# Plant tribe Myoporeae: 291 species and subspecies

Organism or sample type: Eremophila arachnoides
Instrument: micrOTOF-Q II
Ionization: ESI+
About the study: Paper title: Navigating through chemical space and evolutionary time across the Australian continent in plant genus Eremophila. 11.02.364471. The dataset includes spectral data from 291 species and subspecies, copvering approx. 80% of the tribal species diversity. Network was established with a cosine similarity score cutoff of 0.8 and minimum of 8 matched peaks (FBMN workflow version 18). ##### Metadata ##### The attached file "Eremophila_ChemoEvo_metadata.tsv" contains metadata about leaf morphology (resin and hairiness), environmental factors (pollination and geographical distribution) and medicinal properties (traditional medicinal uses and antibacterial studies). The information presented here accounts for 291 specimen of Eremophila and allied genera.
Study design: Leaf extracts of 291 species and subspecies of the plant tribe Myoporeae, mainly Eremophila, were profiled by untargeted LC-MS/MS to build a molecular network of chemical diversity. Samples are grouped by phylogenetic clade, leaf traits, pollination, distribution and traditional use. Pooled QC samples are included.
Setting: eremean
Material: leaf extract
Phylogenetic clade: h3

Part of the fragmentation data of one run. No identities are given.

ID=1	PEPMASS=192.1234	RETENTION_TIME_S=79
#mass,relative abundance
148.112,999
133.086,158
149.109,100
132.081,73
176.110,42
174.128,41
177.115,41
161.121,28
106.063,28
134.096,18
150.090,17

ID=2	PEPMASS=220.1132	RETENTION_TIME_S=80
#mass,relative abundance
148.111,999
149.115,185
174.131,179
72.044,124
205.111,121
90.056,115
175.135,111
124.077,97
204.096,88
132.078,81
135.083,74
113.058,68

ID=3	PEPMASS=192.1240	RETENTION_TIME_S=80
#mass,relative abundance
148.112,999
133.089,155
132.080,142
149.115,102
174.124,53
176.110,43
146.096,42
134.090,40
161.119,35
177.113,30
106.067,23
162.119,19
105.070,14
135.935,14

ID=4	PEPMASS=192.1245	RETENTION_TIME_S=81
#mass,relative abundance
148.113,999
133.088,183
132.083,120
149.115,111
176.108,68
177.115,40
174.126,32
134.094,25
161.119,24
106.067,24
146.101,23
107.072,16
121.064,11
150.121,11

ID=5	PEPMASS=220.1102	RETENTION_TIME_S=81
#mass,relative abundance
148.113,999
175.135,239
133.087,202
205.107,172
204.102,155
132.081,147
149.116,137
174.129,137
103.055,110
204.139,82
136.921,69
72.045,67
125.083,61
90.066,60

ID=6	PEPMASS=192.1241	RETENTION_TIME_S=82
#mass,relative abundance
148.112,999
133.088,174
132.081,99
149.116,87
161.119,35
177.111,27
106.065,19
174.126,19
176.112,18
146.097,16
147.097,11

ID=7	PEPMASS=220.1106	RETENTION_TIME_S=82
#mass,relative abundance
148.113,999
174.134,272
132.084,170
133.090,161
175.138,159
149.113,157
204.099,141
72.044,125
205.104,102
90.057,81
184.097,78
79.063,74
134.086,69
119.085,67
158.091,63
165.084,63

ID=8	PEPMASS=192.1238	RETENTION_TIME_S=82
#mass,relative abundance
148.112,999
133.089,140
132.082,122
149.115,95
176.110,54
161.120,42
174.128,33
177.122,21
134.090,21
146.103,19
158.098,13
147.106,12
106.065,10

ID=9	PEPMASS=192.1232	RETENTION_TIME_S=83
#mass,relative abundance
148.112,999
133.089,150
132.081,127
149.116,91
176.108,45
174.129,44
161.120,32
177.116,30
146.096,21
106.066,19
134.092,10

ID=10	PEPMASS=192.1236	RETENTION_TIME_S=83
#mass,relative abundance
148.113,999
133.089,229
132.080,146
149.115,73
176.108,49
161.120,47
177.115,39
174.127,34
146.096,30
106.068,19
134.089,17

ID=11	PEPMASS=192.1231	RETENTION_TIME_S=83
#mass,relative abundance
148.113,999
133.088,166
132.081,137
149.115,72
177.113,38
176.106,34
174.130,33
161.122,22
106.064,19
146.098,18
158.098,12

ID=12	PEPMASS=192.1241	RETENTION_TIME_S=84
#mass,relative abundance
148.113,999
133.089,190
132.081,100
149.115,97
176.108,48
177.114,33
161.120,30
146.101,24
174.128,20
134.092,19
147.104,14
106.065,11

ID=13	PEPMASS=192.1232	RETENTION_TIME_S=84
#mass,relative abundance
148.113,999
133.088,148
132.081,134
149.116,89
176.110,49
177.118,41
161.118,41
174.127,22
146.093,21
106.065,16
134.088,15

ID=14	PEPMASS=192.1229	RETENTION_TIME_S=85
#mass,relative abundance
148.113,999
132.081,132
133.088,129
149.116,114
176.109,45
161.121,33
174.129,32
146.099,28
177.120,28
134.092,19
106.068,12

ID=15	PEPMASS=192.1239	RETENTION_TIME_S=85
#mass,relative abundance
148.113,999
133.089,182
132.081,117
149.115,96
176.106,53
174.127,33
177.114,27
161.121,23
134.092,19
106.065,18
146.094,14

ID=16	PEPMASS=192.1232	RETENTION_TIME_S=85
#mass,relative abundance
148.113,999
133.089,157
132.081,128
149.116,101
176.109,44
174.130,35
161.118,32
177.117,28
146.096,24
106.068,14
134.091,10

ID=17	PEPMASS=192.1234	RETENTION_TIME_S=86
#mass,relative abundance
148.113,999
133.088,188
132.081,135
149.115,76
174.126,59
176.108,28
177.113,27
161.121,22
134.091,20
146.099,19
106.068,18

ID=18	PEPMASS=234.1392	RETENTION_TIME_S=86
#mass,relative abundance
148.112,999
87.042,248
86.059,151
149.112,144
206.117,73
133.079,46

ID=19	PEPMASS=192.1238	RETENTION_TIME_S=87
#mass,relative abundance
148.112,999
133.089,150
132.080,102
149.114,93
161.123,35
176.106,29
146.096,26
174.126,24
134.089,20
177.112,16
106.064,12
162.126,10

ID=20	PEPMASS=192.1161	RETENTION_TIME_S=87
#mass,relative abundance
148.112,999
133.090,128
132.080,106
149.117,58
161.120,39
176.107,37
174.130,29
134.091,27
177.114,20
146.097,13

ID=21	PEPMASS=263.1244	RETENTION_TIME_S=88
#mass,relative abundance
148.112,999
219.151,291
246.112,290
174.131,221
72.045,125
149.114,117
217.133,102
247.118,80
245.126,63
166.118,54
220.142,53
87.042,42

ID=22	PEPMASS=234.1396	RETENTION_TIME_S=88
#mass,relative abundance
148.114,999
87.043,320
86.062,158
149.114,138
206.120,85
218.169,56
174.123,54
132.082,51
136.920,48
106.062,44
129.108,44
146.104,43

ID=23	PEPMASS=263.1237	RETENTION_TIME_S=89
#mass,relative abundance
148.112,999
219.149,355
174.127,316
246.113,292
149.115,208
72.045,159
245.137,135
217.135,119
220.150,84
201.138,68
247.165,57
133.087,55
183.065,46
247.123,45
119.088,39

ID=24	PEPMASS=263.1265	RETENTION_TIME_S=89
#mass,relative abundance
148.112,999
219.148,468
174.131,418
246.111,418
217.133,260
263.129,250
72.045,183
149.116,98
245.134,97
175.131,92
220.159,87
201.143,86
218.123,76
221.157,70
247.123,59
96.037,46

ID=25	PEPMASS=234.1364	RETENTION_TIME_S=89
#mass,relative abundance
148.113,999
87.046,183
149.115,122
86.062,75
232.136,59
133.093,46

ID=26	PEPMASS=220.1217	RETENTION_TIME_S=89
#mass,relative abundance
148.113,999
204.105,161
149.115,152
146.098,128
132.080,127
174.132,118
175.132,115
133.086,69
118.039,66
135.057,55

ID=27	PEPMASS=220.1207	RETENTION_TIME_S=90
#mass,relative abundance
148.112,999
132.079,212
133.088,200
204.104,190
174.131,143
175.137,131
205.110,112
149.110,106
72.045,88
202.037,87
204.199,74
147.124,70

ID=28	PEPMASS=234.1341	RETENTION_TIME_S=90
#mass,relative abundance
148.113,999
87.044,217
86.062,136
206.109,59
149.116,57
99.054,47
133.089,46
132.076,41
174.129,38
232.127,36
188.110,34

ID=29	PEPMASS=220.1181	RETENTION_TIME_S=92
#mass,relative abundance
148.113,999
174.129,277
149.112,234
204.101,169
175.138,148
132.081,133
205.107,122
115.047,93
133.088,86
69.033,79
206.157,75
73.028,73
97.074,69
121.066,68

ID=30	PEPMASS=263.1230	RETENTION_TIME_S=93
#mass,relative abundance
148.112,999
246.111,511
219.150,472
174.131,263
149.117,169
72.044,148
245.128,106
220.150,78
217.132,63
218.142,58
247.115,48
175.136,43
164.111,34
201.133,33
133.106,33
202.155,27
88.041,25
87.040,22

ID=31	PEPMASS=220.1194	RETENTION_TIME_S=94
#mass,relative abundance
148.114,999
174.126,275
132.082,248
175.135,244
149.113,177
204.098,129
133.090,123
205.115,109
161.113,70
134.091,68
123.910,67
159.106,61
107.095,58

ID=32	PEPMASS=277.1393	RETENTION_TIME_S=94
#mass,relative abundance
148.113,999
130.050,582
85.032,162
149.114,159
102.054,94
277.136,74
260.120,73
130.128,65
131.053,62
84.044,58
171.153,53

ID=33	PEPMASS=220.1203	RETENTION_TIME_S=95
#mass,relative abundance
148.115,999
205.110,245
204.101,243
175.137,190
149.119,169
132.082,152
174.128,147
133.091,127
106.061,101
161.119,92
95.051,75
147.096,75
206.107,74
146.091,68
205.171,68
77.041,63

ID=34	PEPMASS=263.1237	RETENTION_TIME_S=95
#mass,relative abundance
148.112,999
246.114,350
174.129,271
219.149,253
217.135,112
72.044,81
149.114,80
245.126,77
247.114,68
220.151,49
201.135,47
218.119,46
175.134,24
248.111,22
147.153,17
202.149,16

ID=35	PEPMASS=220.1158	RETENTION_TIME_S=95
#mass,relative abundance
148.114,999
175.132,188
174.128,175
97.061,144
132.084,139
133.088,138
149.113,108
146.096,94
205.115,94
67.058,83
176.135,75
159.102,69

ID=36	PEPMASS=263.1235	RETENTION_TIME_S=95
#mass,relative abundance
148.113,999
219.148,364
246.114,308
174.128,278
72.044,125
149.115,110
217.134,98
220.150,92
245.133,55
218.119,52
201.141,48
247.117,34
175.131,33
116.033,30
177.050,24
93.090,19
88.039,18
133.090,16
105.070,16
150.117,16

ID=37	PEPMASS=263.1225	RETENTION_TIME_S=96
#mass,relative abundance
148.112,999
219.149,339
246.113,332
174.131,186
72.044,163
245.127,88
217.134,84
149.119,79
201.138,67
247.120,57
220.153,42
218.122,38
175.130,33
88.041,22
176.103,19
132.082,18
146.094,16
164.103,14
133.088,14
158.092,13
218.172,13
231.756,12

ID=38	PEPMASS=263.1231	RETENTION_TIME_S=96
#mass,relative abundance
148.112,999
246.113,344
219.148,344
174.128,235
72.044,121
217.133,120
149.114,95
245.130,85
220.152,59
247.120,51
175.131,43
201.135,36
218.126,36
133.089,28
132.081,24
150.088,17
248.137,16
146.093,15
247.243,15
178.084,15
107.108,14
70.086,13

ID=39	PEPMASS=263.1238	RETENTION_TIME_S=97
#mass,relative abundance
148.112,999
219.150,354
246.113,319
174.128,273
72.045,117
149.116,100
217.134,96
245.128,55
201.136,49
220.151,48
247.115,45
218.119,39
133.088,28
99.006,20
186.124,17
175.133,16
176.129,16
88.040,14
116.037,14
217.256,12
219.230,12
248.120,12

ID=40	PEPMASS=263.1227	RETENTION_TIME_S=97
#mass,relative abundance
148.113,999
246.112,414
219.150,383
174.126,366
72.044,145
217.132,113
149.117,100
245.127,87
220.152,72
201.139,71
175.130,45
247.118,43
218.123,28
219.224,23
202.139,18
99.007,18
150.113,16
150.087,16
132.089,15
139.027,15
133.086,14
73.029,14

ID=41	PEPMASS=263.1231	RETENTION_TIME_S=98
#mass,relative abundance
148.112,999
246.113,408
219.149,322
174.128,287
72.044,163
149.116,100
217.137,88
245.128,83
201.139,56
175.129,40
220.152,38
247.116,35
218.117,30
133.084,28
99.008,23
88.040,19
203.149,16
202.144,16
150.112,14
83.052,14
203.117,13
134.102,12

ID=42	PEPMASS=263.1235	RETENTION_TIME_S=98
#mass,relative abundance
148.112,999
219.149,360
246.111,334
174.128,297
72.043,141
149.116,109
217.132,97
245.127,73
247.116,56
175.128,36
220.153,32
201.140,32
133.093,27
218.131,24
132.084,19
88.041,14
116.036,14
248.122,14
171.090,10
204.121,10

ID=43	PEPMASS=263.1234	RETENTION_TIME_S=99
#mass,relative abundance
148.113,999
219.147,422
246.112,358
174.128,286
72.044,152
149.114,144
245.128,141
217.133,132
220.147,60
175.130,56
201.141,55
247.116,43
218.124,34
133.089,33
204.131,24
116.038,23
202.114,19
217.207,17
248.128,14
150.116,12
205.108,11
149.059,11

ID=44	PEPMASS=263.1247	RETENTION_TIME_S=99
#mass,relative abundance
148.112,999
246.112,409
219.149,373
174.128,294
72.045,108
245.132,107
217.135,92
149.115,71
201.139,53
247.115,45
218.124,42
175.131,41
220.153,28
133.089,28
116.036,16
88.040,14
73.047,11

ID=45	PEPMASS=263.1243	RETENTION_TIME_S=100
#mass,relative abundance
148.113,999
246.113,392
219.149,359
174.128,285
72.045,125
217.133,117
149.115,98
201.139,82
245.130,76
247.116,52
220.150,46
175.131,24
218.127,24
73.047,14
202.140,12
133.088,11
73.028,11
88.040,11
132.081,11
116.034,10

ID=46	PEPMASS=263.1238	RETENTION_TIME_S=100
#mass,relative abundance
148.112,999
219.151,303
246.114,275
174.128,260
217.135,132
72.044,129
149.115,92
245.127,82
175.130,68
220.151,62
201.137,53
247.114,45
132.083,17
218.127,16
116.033,14

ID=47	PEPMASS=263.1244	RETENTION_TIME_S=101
#mass,relative abundance
148.112,999
219.149,430
246.114,302
174.129,240
72.045,118
245.128,115
149.114,110
217.133,93
201.143,57
220.156,45
247.118,42
218.121,35
175.131,33
202.142,26
133.093,23
98.022,14

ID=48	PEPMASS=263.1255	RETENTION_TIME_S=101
#mass,relative abundance
148.112,999
246.113,424
219.150,365
174.128,264
72.044,155
149.115,112
217.132,110
245.127,93
201.138,73
247.116,65
220.153,61
175.131,44
133.088,32
218.125,29
132.080,19
116.034,12
148.191,12
221.164,11
88.037,11
248.111,11

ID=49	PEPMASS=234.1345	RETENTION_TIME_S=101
#mass,relative abundance
148.112,999
87.043,347
149.114,118
133.088,56
206.110,47
174.127,32
232.132,32
194.136,25
132.081,22
86.056,16
187.165,16

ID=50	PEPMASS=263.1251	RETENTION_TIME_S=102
#mass,relative abundance
148.112,999
246.113,421
219.149,405
174.127,336
217.133,137
72.044,131
149.115,93
245.129,93
218.137,55
247.115,55
220.152,53
201.137,52
175.129,32
132.080,20
133.091,17
202.144,15
116.033,15
147.079,13
248.114,13

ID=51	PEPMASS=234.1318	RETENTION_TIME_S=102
#mass,relative abundance
148.112,999
87.043,251
149.115,83
206.120,42
133.090,42
132.078,27
174.140,23
218.161,21
218.116,19
150.124,18
188.111,14
161.061,14

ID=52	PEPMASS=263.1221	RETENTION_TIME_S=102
#mass,relative abundance
148.113,999
246.113,359
219.149,331
174.127,260
72.045,105
149.117,99
245.127,94
217.131,67
220.154,54
247.115,51
201.135,48
218.125,30
175.133,26
133.089,26
132.088,15
202.118,12
88.043,12
116.042,11

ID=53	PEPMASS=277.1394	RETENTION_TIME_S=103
#mass,relative abundance
148.112,999
130.051,478
85.027,131
84.046,88
260.123,88
149.115,78
102.054,55
131.051,44
112.040,28
218.107,25
133.089,20
261.130,19
95.016,15
174.128,15

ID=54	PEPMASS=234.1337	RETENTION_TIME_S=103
#mass,relative abundance
148.113,999
87.044,330
149.115,89
133.090,44
206.118,44
232.131,36
174.129,34
188.106,33
88.043,25
86.060,23
132.079,21

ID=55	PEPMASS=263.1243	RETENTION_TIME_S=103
#mass,relative abundance
148.112,999
246.113,315
219.147,312
174.128,287
72.045,135
245.127,106
217.133,92
201.136,91
149.116,88
220.153,67
247.118,60
175.131,41
218.117,33
202.135,16
133.088,13
132.080,12
248.107,11
88.042,10

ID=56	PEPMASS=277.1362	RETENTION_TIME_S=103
#mass,relative abundance
148.112,999
130.050,552
85.028,104
149.115,103
84.046,69
260.128,65
102.054,37
131.054,36
133.090,22
261.145,19
95.012,17
102.091,16
160.111,15
86.063,13
174.136,12
132.074,12

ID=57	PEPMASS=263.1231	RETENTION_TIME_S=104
#mass,relative abundance
148.113,999
219.149,392
246.113,295
174.129,222
217.130,144
72.044,120
149.114,110
245.127,109
220.154,72
201.137,68
247.115,54
175.132,45
218.122,24
116.034,18
202.138,17
203.111,11

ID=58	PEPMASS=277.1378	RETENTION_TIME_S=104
#mass,relative abundance
148.112,999
130.051,502
149.113,147
85.028,115
260.128,87
102.056,75
84.044,39
131.055,39
174.127,22
133.083,19
148.182,15
87.039,13
132.077,13

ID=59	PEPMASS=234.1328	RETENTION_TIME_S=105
#mass,relative abundance
148.112,999
87.044,279
149.117,76
206.117,62
133.092,47
132.081,41
174.126,30
188.109,30
88.045,17

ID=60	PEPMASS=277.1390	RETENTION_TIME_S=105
#mass,relative abundance
148.113,999
130.050,596
260.129,183
149.115,171
85.027,131
84.043,78
102.054,59
131.055,56
112.043,36
133.087,28
174.127,22
87.042,20
261.131,19
106.063,16
188.103,16

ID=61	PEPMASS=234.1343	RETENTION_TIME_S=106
#mass,relative abundance
148.112,999
87.044,295
149.113,112
174.130,58
133.089,55
206.119,40
132.079,29
88.047,26
188.107,17
232.137,14
86.056,11
148.060,11

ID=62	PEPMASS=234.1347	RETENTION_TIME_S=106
#mass,relative abundance
148.113,999
87.044,225
149.116,88
174.124,55
206.119,44
133.089,42
132.082,23
188.102,20
232.133,20
86.059,17
218.112,16
148.188,14
88.053,10
216.099,10

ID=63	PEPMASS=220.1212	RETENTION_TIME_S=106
#mass,relative abundance
148.114,999
174.128,200
204.101,194
133.086,172
132.079,140
149.117,140
205.111,117
175.135,116
218.148,52
204.155,38
206.125,37
